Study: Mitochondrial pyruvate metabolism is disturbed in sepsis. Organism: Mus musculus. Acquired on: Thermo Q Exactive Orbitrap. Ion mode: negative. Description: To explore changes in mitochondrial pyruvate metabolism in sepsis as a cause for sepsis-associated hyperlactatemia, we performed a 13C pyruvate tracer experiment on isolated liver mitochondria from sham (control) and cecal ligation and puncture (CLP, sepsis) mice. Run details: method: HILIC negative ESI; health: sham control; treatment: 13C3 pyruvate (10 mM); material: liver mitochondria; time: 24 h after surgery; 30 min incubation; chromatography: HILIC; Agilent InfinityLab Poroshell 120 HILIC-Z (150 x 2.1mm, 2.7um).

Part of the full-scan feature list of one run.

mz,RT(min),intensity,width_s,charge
320.995,1.08,3.4e6,27,1
156.991,1.08,1.9e6,33,-
447.034,1.08,1.9e6,10,1
365.030,1.08,1.6e6,11,1
756.038,1.08,1.4e6,8,2
307.025,1.08,1.1e6,21,-
805.026,1.08,1.0e6,7,1
674.036,1.08,9.2e5,9,2
305.012,1.08,5.6e5,8,-
846.528,1.08,5.0e5,5,2
70.339,1.08,4.8e5,9,-
567.006,1.09,5.1e6,9,1
813.013,1.09,3.3e6,8,1
895.015,1.09,1.8e6,9,-
977.016,1.09,1.1e6,9,1
969.029,1.09,7.7e5,7,1
1010.029,1.09,5.5e5,7,1
402.999,1.10,4.9e6,11,1
201.025,1.10,2.4e6,24,1
283.027,1.10,2.0e6,17,-
120.067,1.10,6.8e5,7,-
238.993,1.10,6.6e5,30,-
227.101,1.10,6.6e5,12,-
212.075,1.11,1.5e7,8,-
166.072,1.11,2.7e6,13,1
145.098,1.11,9.1e5,10,-
212.075,1.15,1.4e7,3,-
154.062,1.17,1.1e6,7,-
381.007,1.18,5.8e5,22,-
99.009,1.19,9.8e5,6,-
217.002,1.20,1.7e6,24,1
299.005,1.21,8.6e5,22,-
463.011,1.25,6.0e5,21,-
212.075,1.25,1.4e7,5,-
99.009,1.27,1.0e6,6,-
212.075,1.30,1.4e7,5,-
99.009,1.33,8.9e5,3,-
317.975,1.37,3.1e6,25,-
232.975,1.38,1.2e6,23,-
99.009,1.38,1.1e6,13,-
249.977,1.38,4.8e5,26,-
212.075,1.39,1.5e7,4,-
316.977,1.42,1.7e6,24,1
320.032,1.48,6.1e5,3,-
145.062,1.49,8.7e6,2,1
131.046,1.49,2.8e6,3,-
213.049,1.49,1.9e6,4,-
156.028,1.49,1.5e6,3,-
268.040,1.49,1.4e6,4,-
480.122,1.49,1.3e6,3,1
350.042,1.49,1.1e6,4,1
432.047,1.49,8.1e5,3,-
155.002,1.49,7.4e5,25,-
295.051,1.49,6.8e5,4,-
562.126,1.49,6.1e5,3,-
141.020,1.49,6.1e5,5,-
377.054,1.49,5.1e5,4,-
514.050,1.49,5.1e5,4,-
316.115,1.50,9.0e6,3,1
104.035,1.50,5.6e6,3,-
214.048,1.50,5.5e6,3,1
186.038,1.50,5.2e6,3,1
398.118,1.50,2.6e6,4,1
242.079,1.50,2.5e6,3,1
296.050,1.50,1.2e6,3,-
94.030,1.50,1.2e6,49,-
272.085,1.50,6.6e5,3,-
74.025,1.50,6.0e5,3,-
378.053,1.50,4.8e5,3,-
227.064,1.50,6.1e6,3,1
91.050,1.50,4.4e6,3,-
173.053,1.50,4.3e6,3,-
170.043,1.50,2.4e6,3,-
309.066,1.50,2.0e6,3,1
88.040,1.50,2.0e6,3,-
202.083,1.50,1.2e6,3,-
175.072,1.50,1.1e6,3,-
391.069,1.50,1.1e6,4,1
127.051,1.50,1.0e6,3,-
206.010,1.50,1.0e6,3,-
255.056,1.50,9.8e5,3,-
337.058,1.50,9.4e5,3,-
473.074,1.50,7.6e5,4,-
419.061,1.50,6.2e5,3,-
334.048,1.50,5.4e5,3,-
252.046,1.50,4.9e5,3,-
124.007,1.51,7.8e6,3,-
141.020,1.51,6.9e5,5,-
179.056,1.52,5.8e6,3,1
118.051,1.52,5.8e6,3,1
200.054,1.52,4.5e6,2,-
186.100,1.52,3.7e6,3,1
159.077,1.52,2.8e6,3,-
239.076,1.52,2.4e6,3,1
246.120,1.52,2.2e6,3,-
89.024,1.52,1.9e6,6,-
216.098,1.52,1.6e6,3,-
282.056,1.52,1.1e6,3,-
364.058,1.52,8.0e5,2,-
191.067,1.52,8.0e5,3,-
321.078,1.52,7.4e5,3,-
71.014,1.52,7.0e5,46,-
298.113,1.52,6.9e5,2,-
328.122,1.52,6.5e5,3,-
446.062,1.52,5.3e5,2,-
305.157,1.52,5.1e5,2,-
176.093,1.52,4.9e5,3,-
189.088,1.53,1.1e6,3,-
232.093,1.53,6.6e5,3,-
192.087,1.53,6.4e5,30,-
565.136,1.54,8.1e6,2,1
469.117,1.54,2.7e6,3,1
647.139,1.54,2.1e6,2,-
505.114,1.54,1.8e6,2,-
645.185,1.54,1.6e6,3,1
587.118,1.54,9.6e5,2,-
499.106,1.54,7.8e5,3,-
542.170,1.54,6.6e5,2,-
274.140,1.54,5.4e5,3,-
569.181,1.54,5.0e5,3,-
423.110,1.55,6.5e6,3,1
847.228,1.55,2.4e6,2,1
75.916,1.55,1.8e6,2,-
927.276,1.55,6.0e5,2,-
75.916,1.56,9.8e6,2,-
563.183,1.56,7.1e6,3,1
825.246,1.56,4.3e6,2,1
76.028,1.56,2.6e6,2,-
503.161,1.56,2.5e6,4,1
725.234,1.56,1.5e6,3,1
433.166,1.56,1.4e6,10,-
461.169,1.56,9.8e5,11,1
531.204,1.56,9.5e5,4,-
501.193,1.56,9.1e5,3,-
458.046,1.56,8.6e5,3,-
705.205,1.56,7.9e5,3,-
85.029,1.56,7.0e5,2,-
739.144,1.56,6.1e5,2,-
517.188,1.56,5.1e5,12,-
457.048,1.56,5.1e5,2,-
845.274,1.57,5.7e6,3,1
665.214,1.57,2.5e6,4,1
1047.315,1.57,5.4e5,2,-
433.119,1.58,1.1e6,7,-
1007.324,1.58,9.9e5,3,1
443.139,1.59,8.2e5,9,-
432.133,1.60,2.7e6,8,1
100.284,1.60,1.0e6,14,-
399.113,1.60,8.0e5,7,-
87.046,1.60,5.9e5,4,-
128.587,1.60,5.5e5,7,-
82.585,1.61,4.6e6,5,-
119.034,1.61,2.8e6,6,-
71.013,1.61,2.2e6,3,-
429.124,1.61,1.4e6,9,-
170.808,1.61,1.3e6,5,-
384.113,1.61,1.2e6,7,-
113.930,1.61,1.1e6,5,-
429.160,1.61,8.0e5,7,-
464.140,1.61,5.4e5,7,-
445.118,1.61,5.4e5,5,-
114.041,1.61,4.7e5,5,-
417.123,1.62,3.7e6,9,1
76.139,1.62,3.1e6,5,-
388.108,1.62,2.7e6,7,1
684.198,1.62,2.3e6,6,1
681.208,1.62,1.5e6,5,-
82.697,1.62,1.1e6,5,-
431.139,1.62,1.1e6,6,-
445.154,1.62,9.9e5,10,-
76.250,1.62,6.5e5,4,-
400.915,1.62,5.6e5,6,-
415.144,1.62,4.7e5,6,-
89.024,1.63,6.6e6,5,1
729.229,1.63,3.4e6,7,1
101.024,1.63,1.5e6,2,-
415.108,1.63,8.3e5,6,-
339.091,1.63,6.7e5,6,-
441.124,1.63,6.2e5,6,-
402.115,1.64,8.4e5,4,-
473.162,1.64,8.0e5,11,-
460.166,1.65,5.4e6,11,-
466.122,1.65,1.6e6,8,1
119.034,1.65,8.0e5,3,-
430.155,1.65,7.9e5,11,-
556.165,1.65,7.7e5,8,-
446.150,1.66,5.2e6,10,1
487.177,1.66,3.1e6,15,1
89.023,1.66,8.0e5,5,-
401.114,1.67,5.2e6,7,1
341.092,1.67,1.9e6,5,1
82.586,1.67,1.7e6,9,-
85.279,1.67,6.2e5,15,-
253.092,1.67,5.3e5,21,-
401.118,1.68,4.9e6,3,1
101.024,1.68,3.0e6,3,-
89.024,1.68,2.2e6,5,-
114.056,1.68,1.9e6,13,-
119.035,1.68,1.8e6,5,-
71.014,1.68,5.6e5,2,-
113.024,1.69,2.1e6,4,-
550.199,1.69,1.9e6,7,-
683.272,1.69,8.1e5,9,-
341.087,1.69,5.2e5,7,-
75.916,1.70,1.1e7,2,-
179.056,1.70,1.7e6,6,-
159.030,1.70,1.5e6,6,-
211.063,1.70,6.5e5,2,-
71.014,1.70,5.6e5,9,-
82.585,1.70,5.2e5,6,-
71.013,1.70,5.0e5,6,-
208.059,1.70,3.0e6,5,-
99.147,1.70,1.6e6,2,-
99.146,1.70,6.5e5,6,-
113.930,1.70,4.9e5,6,-
377.084,1.71,4.4e6,18,1
116.928,1.71,3.4e6,3,-
459.043,1.71,3.3e6,17,1
208.059,1.71,3.2e6,14,-
158.939,1.71,2.1e6,6,-
166.087,1.71,2.0e6,5,-
87.009,1.71,1.0e6,9,-
719.200,1.71,9.5e5,19,-
137.547,1.71,9.5e5,10,-
712.233,1.71,6.4e5,11,-
545.220,1.71,6.0e5,9,-
85.029,1.71,5.9e5,6,-
180.087,1.72,3.6e6,6,-
115.921,1.72,3.3e6,6,-
208.069,1.72,3.3e6,8,-
341.117,1.72,2.5e6,9,-
143.035,1.72,1.5e6,4,-
683.263,1.72,1.1e6,9,-
100.933,1.72,9.9e5,8,-
551.206,1.72,8.6e5,5,-
458.186,1.72,7.8e5,10,-
99.926,1.72,6.6e5,158,-
99.259,1.72,6.5e5,5,-
473.060,1.73,4.9e6,13,-
452.133,1.73,2.9e6,5,1
179.056,1.73,2.2e6,5,-
156.012,1.73,1.6e6,6,-
208.057,1.73,1.5e6,4,-
130.944,1.73,1.3e6,4,-
765.226,1.73,1.2e6,18,1
76.028,1.74,6.1e6,6,-
94.030,1.74,1.4e6,13,-
121.029,1.74,1.3e6,6,-
379.081,1.74,1.1e6,20,-
243.061,1.74,1.1e6,8,-
609.188,1.74,7.3e5,3,-
683.176,1.74,6.1e5,6,-
115.040,1.75,1.4e6,9,-
203.056,1.75,5.8e5,29,-
145.062,1.75,5.3e5,11,-
401.114,1.76,3.0e6,3,-
79.957,1.76,2.9e6,6,-
388.126,1.76,5.3e5,12,-
119.035,1.77,1.9e6,3,-
89.024,1.77,1.7e6,10,-
143.035,1.77,1.5e6,5,-
208.068,1.78,2.6e6,6,-
103.040,1.78,1.7e6,8,-
130.944,1.79,1.5e6,3,-
550.145,1.79,8.6e5,3,-
460.046,1.79,4.9e5,12,-
404.103,1.80,3.6e6,17,-
180.087,1.80,2.9e6,4,-
474.062,1.80,7.4e5,13,-
894.300,1.81,7.2e6,13,1
121.029,1.81,1.6e6,4,-
210.071,1.81,9.3e5,48,-
210.068,1.82,3.1e6,62,1
550.163,1.82,2.7e6,5,-
401.118,1.82,2.2e6,6,1
130.944,1.82,1.7e6,11,-
401.115,1.84,2.6e6,9,1
211.063,1.84,1.3e6,10,1
99.009,1.84,1.3e6,11,-
219.050,1.84,5.7e5,127,-
405.106,1.84,5.2e5,15,-
208.074,1.84,5.2e5,14,-
116.921,1.84,4.8e5,15,-
161.045,1.85,7.9e6,6,-
101.024,1.85,4.4e6,13,-
113.024,1.85,2.8e6,178,1
166.087,1.85,2.6e6,10,-
131.035,1.85,2.5e6,218,-
89.024,1.85,2.2e6,58,-
75.009,1.85,2.1e6,7,-
159.030,1.85,2.0e6,5,-
103.040,1.85,2.0e6,55,-
115.040,1.85,1.9e6,178,1
121.029,1.85,1.4e6,3,-
208.072,1.85,1.2e6,5,-
147.030,1.85,7.2e5,10,-
159.103,1.85,4.7e5,36,-
209.064,1.86,2.7e6,44,-
122.025,1.86,1.8e6,185,-
99.146,1.86,6.8e5,6,-
740.141,1.87,1.3e6,14,1
739.143,1.88,7.0e5,21,-
115.921,1.89,3.6e6,14,-
119.035,1.89,2.3e6,5,1
159.030,1.89,2.2e6,3,-
207.050,1.89,9.3e5,58,-
99.009,1.89,1.5e6,153,-
400.090,1.89,1.4e6,10,-
100.934,1.89,1.2e6,8,-
132.923,1.89,5.1e5,16,-
116.072,1.90,9.5e5,22,-
632.184,1.91,1.3e6,17,1
781.233,1.91,8.8e5,19,1
87.009,1.92,1.2e6,175,-
235.973,1.93,1.5e7,5,-
606.100,1.93,8.3e5,17,-
221.957,1.93,6.2e5,3,-
161.045,1.94,7.5e6,3,-
71.014,1.94,6.4e5,145,-
234.975,1.95,1.2e7,5,-
101.024,1.95,3.9e6,178,-
221.066,1.95,3.6e6,78,-
166.087,1.95,2.4e6,160,-
119.035,1.95,2.3e6,68,-
607.098,1.95,1.4e6,18,-
170.082,1.95,7.5e5,208,-
109.029,1.95,7.1e5,13,-
223.082,1.95,5.9e5,147,-
914.275,1.95,4.9e5,18,-
159.030,1.96,1.9e6,124,1
143.035,1.96,1.6e6,193,-
236.970,1.98,5.3e6,6,-
483.132,1.98,2.4e6,15,1
490.159,1.98,6.0e5,21,-
458.046,1.99,2.9e6,15,-
457.048,1.99,1.7e6,13,-
517.070,1.99,9.1e5,14,-
398.025,1.99,5.9e5,14,-
177.040,2.00,9.2e5,187,-
291.987,2.00,7.3e5,50,-
236.970,2.03,5.8e6,3,-
211.063,2.03,9.1e5,6,-
411.934,2.07,7.1e5,52,-
147.030,2.07,5.5e5,16,-
208.060,2.09,2.4e6,10,-
211.063,2.09,1.0e6,7,1
370.921,2.09,7.0e5,43,-
79.957,2.12,3.8e6,37,-
236.970,2.13,6.8e6,7,1
249.977,2.13,1.4e6,76,-
232.975,2.13,7.2e5,79,-
534.075,2.13,6.0e5,27,1
439.118,2.14,1.9e6,50,-
386.020,2.14,1.2e6,52,1
417.135,2.15,9.4e6,40,1
384.025,2.16,2.8e6,64,-
578.279,2.17,6.1e5,46,-
79.956,2.21,6.0e5,41,-
369.923,2.23,5.3e5,54,-
236.970,2.24,7.0e6,9,-
385.023,2.24,3.3e6,57,-
148.044,2.24,1.1e6,28,-
221.957,2.31,1.7e6,152,-
207.967,2.32,4.8e5,63,-
236.976,2.36,1.8e6,134,-
208.060,2.36,1.8e6,6,-
211.063,2.36,8.7e5,10,1
341.107,2.40,8.1e6,21,-
156.012,2.45,1.8e6,49,-
158.939,2.47,1.4e6,105,-
238.968,2.47,1.1e6,162,-
235.978,2.48,1.2e6,151,1
130.087,2.50,1.4e7,9,-
208.059,2.61,1.6e6,13,-
211.063,2.61,7.9e5,9,1
130.087,2.67,1.5e7,7,-
236.970,2.76,7.4e6,7,-
174.934,2.76,5.1e5,155,-
212.090,2.82,6.8e5,37,-
180.066,2.84,1.5e6,41,1
453.137,2.88,6.8e5,32,-
306.048,2.88,5.1e5,39,-
141.017,2.90,8.4e6,61,-
243.061,2.90,1.5e6,31,-
131.091,2.90,1.2e6,35,-
307.046,2.90,1.0e6,38,-
161.045,2.91,5.6e6,8,-
211.063,2.91,5.7e5,4,-
452.133,2.93,4.0e6,36,-
236.970,2.95,6.7e6,6,-
161.045,2.95,5.4e6,5,-
208.059,2.98,1.2e6,28,-
130.087,2.99,1.4e7,9,-
211.063,3.01,5.2e5,5,-
141.017,3.04,8.8e6,15,-
236.970,3.04,6.9e6,5,-
211.063,3.09,5.0e5,5,-
212.074,3.10,1.4e7,7,-
151.026,3.13,7.1e5,34,-
211.063,3.15,5.1e5,5,-
